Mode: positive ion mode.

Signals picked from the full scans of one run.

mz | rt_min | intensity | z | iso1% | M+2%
623.636 | 16.22 | 2.1e1 | - | - | -
633.613 | 16.22 | 2.0e1 | - | - | -
705.680 | 16.22 | 1.8e1 | - | - | -
301.156 | 16.22 | 1.3e1 | - | - | -
928.248 | 16.22 | 5.1e0 | - | - | -
593.572 | 16.23 | 2.9e1 | - | - | -
560.519 | 16.23 | 2.5e1 | - | - | -
521.491 | 16.23 | 1.5e1 | - | - | -
101.009 | 16.23 | 1.2e1 | - | - | -
637.528 | 16.23 | 1.0e1 | - | - | -
630.602 | 16.24 | 2.5e1 | - | - | -
574.530 | 16.24 | 2.4e1 | - | - | -
223.994 | 16.24 | 1.8e1 | - | - | -
550.532 | 16.24 | 3.4e1 | - | - | -
406.331 | 16.24 | 3.4e1 | - | - | -
393.300 | 16.24 | 1.6e1 | - | - | -
558.507 | 16.24 | 1.5e1 | - | - | -
487.338 | 16.24 | 8.1e0 | - | - | -
529.443 | 16.24 | 7.7e0 | - | - | -
632.618 | 16.25 | 3.7e1 | - | - | -
610.624 | 16.25 | 3.6e1 | - | - | -
591.570 | 16.25 | 2.7e1 | - | - | -
556.568 | 16.25 | 2.4e1 | - | - | -
520.476 | 16.25 | 2.2e1 | - | - | -
613.528 | 16.25 | 1.6e1 | - | - | -
494.476 | 16.25 | 1.6e1 | - | - | -
703.655 | 16.25 | 1.3e1 | - | - | -
662.657 | 16.26 | 3.3e1 | - | - | -
607.589 | 16.26 | 3.2e1 | - | - | -
579.574 | 16.27 | 2.8e1 | - | - | -
570.491 | 16.27 | 1.9e1 | - | - | -
623.623 | 16.28 | 2.5e1 | - | - | -
656.619 | 16.28 | 2.4e1 | - | - | -
631.590 | 16.28 | 2.2e1 | - | - | -
141.959 | 16.28 | 2.1e1 | - | - | -
561.515 | 16.28 | 1.8e1 | - | - | -
583.482 | 16.28 | 9.8e0 | - | - | -
236.174 | 16.28 | 7.1e0 | - | - | -
650.654 | 16.29 | 3.4e1 | - | - | -
581.568 | 16.29 | 2.5e1 | - | - | -
336.333 | 16.29 | 2.4e1 | - | - | -
487.355 | 16.29 | 9.1e0 | - | - | -
102.126 | 16.29 | 3.5e1 | - | - | -
644.593 | 16.29 | 3.1e1 | - | - | -
678.682 | 16.29 | 2.4e1 | - | - | -
574.517 | 16.29 | 1.8e1 | - | - | -
537.520 | 16.29 | 1.7e1 | - | - | -
728.661 | 16.29 | 1.0e1 | - | - | -
593.579 | 16.30 | 3.5e1 | - | - | -
616.584 | 16.30 | 3.2e1 | - | - | -
676.674 | 16.30 | 2.6e1 | - | - | -
182.962 | 16.30 | 2.6e1 | - | - | -
229.142 | 16.30 | 1.3e1 | - | - | -
636.641 | 16.31 | 4.4e1 | - | - | -
564.545 | 16.31 | 4.3e1 | - | - | -
546.505 | 16.31 | 1.9e1 | - | - | -
661.645 | 16.31 | 1.8e1 | - | - | -
124.088 | 16.31 | 1.1e1 | - | - | -
129.994 | 16.31 | 7.1e0 | - | - | -
752.510 | 16.31 | 6.1e0 | - | - | -
138.983 | 16.31 | 5.1e0 | - | - | -
596.605 | 16.32 | 4.2e1 | - | - | -
652.682 | 16.32 | 2.3e1 | - | - | -
927.254 | 16.32 | 1.7e1 | - | - | -
667.657 | 16.32 | 1.3e1 | - | - | -
566.555 | 16.33 | 4.2e1 | - | - | -
621.609 | 16.33 | 3.0e1 | - | - | -
603.557 | 16.33 | 2.5e1 | - | - | -
607.574 | 16.33 | 2.4e1 | - | - | -
215.127 | 16.33 | 1.8e1 | - | - | -
480.445 | 16.33 | 1.4e1 | - | - | -
149.928 | 16.33 | 1.1e1 | - | - | -
646.614 | 16.34 | 3.1e1 | - | - | -
524.524 | 16.34 | 3.0e1 | - | - | -
616.575 | 16.34 | 2.8e1 | - | - | -
658.615 | 16.34 | 2.1e1 | - | - | -
654.574 | 16.34 | 1.5e1 | - | - | -
250.180 | 16.34 | 1.3e1 | - | - | -
519.464 | 16.34 | 1.3e1 | - | - | -
564.552 | 16.35 | 3.4e1 | - | - | -
562.537 | 16.35 | 3.3e1 | - | - | -
635.623 | 16.35 | 2.8e1 | - | - | -
715.187 | 16.35 | 1.6e1 | - | - | -
453.796 | 16.35 | 1.4e1 | - | - | -
484.478 | 16.35 | 1.2e1 | - | - | -
689.611 | 16.35 | 1.1e1 | - | - | -
638.651 | 16.35 | 2.8e1 | - | - | -
628.557 | 16.35 | 2.4e1 | - | - | -
545.483 | 16.35 | 1.6e1 | - | - | -
531.377 | 16.35 | 1.3e1 | - | - | -
112.517 | 16.35 | 1.1e1 | - | - | -
102.130 | 16.36 | 3.2e1 | - | - | -
619.583 | 16.36 | 2.9e1 | - | - | -
605.568 | 16.36 | 2.5e1 | - | - | -
569.573 | 16.36 | 1.8e1 | - | - | -
566.563 | 16.37 | 3.9e1 | 1 | 55 | -
620.612 | 16.37 | 3.8e1 | - | - | -
554.551 | 16.37 | 3.3e1 | - | - | -
692.680 | 16.37 | 3.0e1 | - | - | -
105.955 | 16.37 | 1.5e1 | - | - | -
